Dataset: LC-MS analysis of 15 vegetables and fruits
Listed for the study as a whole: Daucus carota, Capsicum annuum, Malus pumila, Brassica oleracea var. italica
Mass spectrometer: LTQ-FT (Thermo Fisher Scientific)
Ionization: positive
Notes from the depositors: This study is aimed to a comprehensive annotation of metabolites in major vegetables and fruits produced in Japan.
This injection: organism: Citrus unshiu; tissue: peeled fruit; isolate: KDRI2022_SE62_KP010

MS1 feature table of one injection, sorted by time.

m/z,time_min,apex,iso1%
389.239,34.07,6.2e4,-
295.129,34.07,4.9e4,-
610.567,34.07,3.3e4,-
409.187,34.14,9.6e4,-
747.089,34.14,7.3e4,-
607.245,34.14,7.2e4,-
612.645,34.14,6.5e4,-
263.142,34.14,5.6e4,-
615.790,34.14,3.6e4,-
959.671,34.14,3.5e4,-
751.763,34.14,2.9e4,-
676.598,34.14,2.7e4,-
610.558,34.14,2.6e4,-
458.191,34.21,9.3e4,-
403.217,34.21,6.5e4,-
841.123,34.21,2.8e4,-
561.196,34.21,2.6e4,-
751.776,34.21,2.6e4,-
465.186,34.28,4.1e4,-
467.188,34.37,3.6e4,-
306.170,34.45,9.5e4,-
627.154,34.45,9.1e4,-
490.264,34.45,7.9e4,-
308.113,34.45,4.7e4,-
483.163,34.45,4.5e4,-
906.435,34.45,4.0e4,-
846.075,34.45,2.7e4,-
499.124,34.45,2.2e4,-
371.181,34.51,3.2e4,-
1127.621,34.51,2.6e4,-
794.260,34.69,3.4e4,-
675.323,34.69,2.0e4,-
145.049,34.69,1.7e4,-
451.122,34.74,8.5e4,-
933.248,34.74,6.8e4,-
305.065,34.74,6.7e4,-
302.207,34.78,3.5e4,-
358.199,34.78,1.5e4,-
404.118,34.83,8.4e4,-
366.176,34.83,3.1e4,-
316.223,34.90,8.1e4,-
588.222,34.90,3.4e4,-
654.240,34.98,8.8e4,29
212.092,34.98,1.5e4,-
611.954,35.07,1.6e4,-
481.217,35.13,4.6e4,-
649.355,35.13,3.5e4,-
207.159,35.13,1.0e4,-
465.198,35.21,6.5e4,-
265.154,35.21,6.2e4,-
357.081,35.21,5.4e4,-
199.987,35.21,1.0e4,-
321.111,35.27,2.3e4,-
670.716,35.27,2.2e4,-
236.058,35.34,8.3e4,-
611.162,35.34,6.6e4,-
328.223,35.34,3.1e4,-
611.604,35.34,2.0e4,-
859.211,35.41,9.4e4,-
198.185,35.41,2.9e4,-
471.150,35.41,2.7e4,-
561.197,35.41,2.1e4,-
359.228,35.48,3.6e4,-
597.179,35.48,3.1e4,-
630.202,35.48,2.8e4,-
676.595,35.48,2.0e4,-
302.207,35.48,2.0e4,-
458.186,35.53,5.4e4,-
479.202,35.53,4.3e4,-
672.281,35.53,4.2e4,-
964.826,35.53,3.8e4,-
749.434,35.53,1.3e4,-
223.132,35.58,2.9e4,-
967.422,35.58,2.6e4,-
403.196,35.65,9.0e4,-
420.223,35.65,5.3e4,-
325.113,35.65,3.0e4,-
195.088,35.65,2.3e4,-
305.066,35.65,2.3e4,-
293.086,35.65,2.0e4,-
360.213,35.71,3.9e4,-
387.163,35.71,2.5e4,-
675.751,35.78,7.1e4,-
472.313,35.78,3.6e4,-
364.269,35.78,2.0e4,-
493.191,35.85,1.1e5,26
295.129,35.85,1.0e5,-
614.177,35.85,3.7e4,-
671.956,35.85,3.6e4,-
345.213,35.85,3.4e4,-
673.638,35.85,1.4e4,-
689.263,36.01,5.7e4,-
340.196,36.01,5.1e4,-
411.104,36.01,4.6e4,-
395.131,36.01,3.8e4,-
767.272,36.08,1.1e5,-
418.206,36.08,6.7e4,-
318.202,36.08,4.3e4,-
783.247,36.08,3.9e4,-
417.172,36.08,1.0e4,-
584.257,36.16,8.1e4,-
635.280,36.16,6.9e4,-
366.285,36.16,3.8e4,-
610.560,36.16,2.3e4,-
295.165,36.24,8.7e4,-
360.212,36.24,7.3e4,-
674.335,36.24,6.2e4,-
332.218,36.24,3.7e4,-
302.208,36.24,2.3e4,-
625.177,36.31,7.6e4,-
630.238,36.31,5.5e4,-
392.192,36.31,5.3e4,-
637.295,36.31,4.5e4,33
401.107,36.36,6.6e4,-
263.139,36.36,4.8e4,-
846.071,36.36,2.8e4,-
494.206,36.42,3.5e4,-
389.096,36.42,2.8e4,-
751.771,36.42,2.4e4,-
620.059,36.42,1.7e4,-
329.149,36.47,5.6e4,-
279.137,36.47,3.2e4,-
967.412,36.47,2.8e4,-
295.103,36.47,1.8e4,-
962.250,36.53,3.8e4,-
343.139,36.53,3.1e4,-
479.119,36.53,3.0e4,-
676.603,36.59,2.4e4,-
613.693,36.59,2.3e4,-
761.251,36.66,1.0e5,-
380.217,36.66,3.3e4,-
377.107,36.66,2.8e4,-
616.850,36.66,1.6e4,-
340.196,36.73,9.3e4,-
589.270,36.73,8.8e4,-
611.161,36.73,6.2e4,-
578.228,36.73,5.0e4,-
843.098,36.73,4.9e4,-
470.298,36.73,4.5e4,-
964.826,36.73,3.8e4,-
317.120,36.73,3.3e4,-
947.269,36.81,7.6e4,-
489.197,36.87,6.1e4,-
418.206,36.87,5.3e4,-
280.153,36.87,2.1e4,-
613.175,36.87,1.9e4,-
538.196,36.92,1.0e5,-
239.127,36.92,5.0e4,-
446.238,36.92,3.5e4,-
236.091,36.98,3.1e4,-
797.121,36.98,2.9e4,-
644.217,36.98,2.6e4,-
773.213,37.04,6.3e4,-
790.199,37.04,5.9e4,-
696.250,37.04,4.8e4,-
826.086,37.04,2.6e4,-
627.191,37.10,1.1e5,34
195.065,37.10,6.8e4,-
336.191,37.10,5.0e4,-
959.676,37.10,3.3e4,-
827.093,37.10,3.0e4,-
457.056,37.10,2.2e4,-
425.048,37.10,1.8e4,-
393.213,37.10,1.6e4,-
346.197,37.16,6.7e4,-
540.229,37.16,3.5e4,-
177.054,37.16,2.7e4,-
675.324,37.16,1.8e4,-
591.114,37.16,1.5e4,-
673.424,37.21,1.1e4,-
739.327,37.28,5.3e4,-
342.238,37.28,3.6e4,-
297.127,37.28,3.6e4,-
751.770,37.28,3.0e4,-
451.123,37.33,1.0e5,29
724.256,37.33,4.0e4,-
673.220,37.38,1.1e5,-
611.602,37.38,1.9e4,-
765.219,37.44,6.7e4,-
671.964,37.44,5.8e4,-
788.294,37.44,5.2e4,-
289.070,37.44,4.9e4,-
615.793,37.44,4.2e4,-
563.834,37.44,3.0e4,-
613.690,37.44,2.8e4,-
611.953,37.44,2.4e4,-
419.134,37.49,8.4e4,-
781.196,37.49,7.4e4,-
797.156,37.49,7.3e4,-
813.203,37.49,5.5e4,-
725.225,37.49,3.8e4,-
750.989,37.49,2.8e4,-
967.420,37.53,3.9e4,-
473.192,37.53,3.0e4,-
747.856,37.53,1.9e4,-
391.284,37.58,2.7e4,-
362.195,37.73,5.8e4,-
325.113,37.89,2.7e4,-
753.186,37.96,8.6e4,-
845.308,37.96,4.3e4,-
